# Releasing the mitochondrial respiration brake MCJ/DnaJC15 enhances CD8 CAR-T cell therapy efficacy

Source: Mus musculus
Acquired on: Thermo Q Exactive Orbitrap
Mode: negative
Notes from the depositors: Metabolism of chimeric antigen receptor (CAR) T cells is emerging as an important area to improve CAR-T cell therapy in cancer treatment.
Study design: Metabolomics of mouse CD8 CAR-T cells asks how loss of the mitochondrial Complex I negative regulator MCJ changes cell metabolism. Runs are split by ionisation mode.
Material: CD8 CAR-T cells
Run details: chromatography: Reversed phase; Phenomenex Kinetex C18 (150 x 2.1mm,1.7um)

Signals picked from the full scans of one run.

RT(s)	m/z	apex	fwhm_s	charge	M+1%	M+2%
138	103.004	6.6e4	2	-	-	-
138	419.265	6.2e4	3	-	-	-
138	687.523	1.3e5	3	-	-	-
138	466.310	1.2e5	6	-	-	-
138	575.417	1.0e5	6	-	-	-
138	601.523	1.0e5	8	-	-	-
138	395.239	9.7e4	14	-	-	-
138	161.046	9.1e4	19	-	-	-
138	461.349	8.8e4	4	-	-	-
138	427.306	8.5e4	4	-	-	-
139	137.036	6.8e4	2	-	-	-
139	342.173	2.8e5	14	1	35	96
139	411.234	2.3e5	8	-	-	-
139	461.276	1.9e5	2	-	-	-
139	588.342	1.8e5	5	-	-	-
139	306.179	1.5e5	3	-	-	-
139	492.245	1.4e5	3	-	-	-
139	369.301	1.3e5	3	-	-	-
139	539.326	1.2e5	4	-	-	-
139	100.946	1.2e5	8	-	-	-
139	93.824	1.1e5	3	-	-	-
139	308.198	8.3e4	5	-	-	-
139	236.971	7.9e4	2	-	-	-
139	337.205	5.8e4	2	-	-	-
139	291.200	4.6e5	7	-	-	-
139	87.009	3.9e5	4	-	-	-
139	475.291	3.4e5	2	-	-	-
139	441.263	3.3e5	15	-	-	-
139	97.328	3.2e5	2	-	-	-
139	89.024	3.2e5	50	-	-	-
139	465.226	3.2e5	2	1	21	-
139	589.336	2.3e5	7	-	-	-
139	759.545	1.7e5	3	1	63	-
139	366.163	1.6e5	3	-	-	-
139	234.976	1.5e5	6	-	-	-
139	307.205	1.3e5	2	-	-	-
139	525.201	1.2e5	13	-	-	-
139	611.329	1.1e5	4	-	-	-
139	433.281	1.1e5	2	-	-	-
139	213.186	9.8e4	2	-	-	-
139	240.081	8.4e4	26	-	-	-
139	596.334	7.9e4	2	-	-	-
139	735.454	7.8e4	2	-	-	-
139	850.545	7.6e4	4	-	-	-
139	669.298	6.8e4	4	-	-	-
139	353.270	5.6e4	2	-	-	-
140	97.030	1.3e5	16	-	-	-
140	367.272	1.2e5	2	-	-	-
140	413.174	1.1e5	4	-	-	-
140	143.108	7.0e4	6	-	-	-
140	92.928	6.0e4	2	-	-	-
140	319.228	5.1e5	3	1	26	-
140	451.247	2.0e5	2	-	-	-
140	259.119	8.7e4	3	-	-	-
140	114.020	6.9e4	3	-	-	-
140	197.155	3.5e5	3	-	-	-
140	270.216	2.1e5	4	-	-	-
140	179.035	7.5e4	4	-	-	-
140	228.991	6.7e4	1	-	-	-
140	86.000	5.9e4	5	-	-	-
141	375.309	2.1e5	13	-	-	-
141	283.068	8.7e4	15	-	-	-
141	199.098	7.1e4	2	-	-	-
141	82.041	5.7e4	4	-	-	-
141	481.353	5.5e4	2	-	-	-
141	155.071	7.4e4	7	-	-	-
141	542.301	7.1e4	3	-	-	-
141	421.226	6.5e4	5	-	-	-
141	126.965	4.8e5	64	-	-	-
141	461.312	3.5e5	2	1	34	-
141	98.949	3.4e5	66	-	-	-
141	233.155	3.3e5	3	-	-	-
141	446.242	1.0e5	10	-	-	-
141	227.129	8.7e4	8	-	-	-
141	153.092	7.1e4	4	-	-	-
141	397.296	6.4e4	3	-	-	-
141	587.339	3.8e5	9	-	-	-
141	355.285	2.4e5	3	-	-	-
141	599.508	2.3e5	5	-	-	-
141	527.450	2.3e5	3	-	-	-
141	173.046	2.0e5	33	-	-	-
141	561.438	2.0e5	9	-	-	-
141	371.280	1.0e5	4	-	-	-
141	342.273	1.0e5	2	-	-	-
141	347.223	7.6e4	2	-	-	-
141	571.325	7.5e4	2	-	-	-
141	817.580	7.3e4	2	-	-	-
141	379.066	6.1e4	2	-	-	-
141	392.291	6.1e4	5	-	-	-
141	311.175	5.7e4	4	-	-	-
142	97.328	3.0e5	33	-	-	-
142	617.482	2.5e5	3	-	-	-
142	277.051	2.4e5	46	-	-	-
142	437.268	2.2e5	2	-	-	-
142	491.360	2.1e5	3	1	26	-
142	447.296	2.0e5	2	-	-	-
142	399.252	1.9e5	14	-	-	-
142	443.260	1.8e5	15	-	-	-
142	491.191	1.1e5	14	-	-	-
142	399.275	1.1e5	4	-	-	-
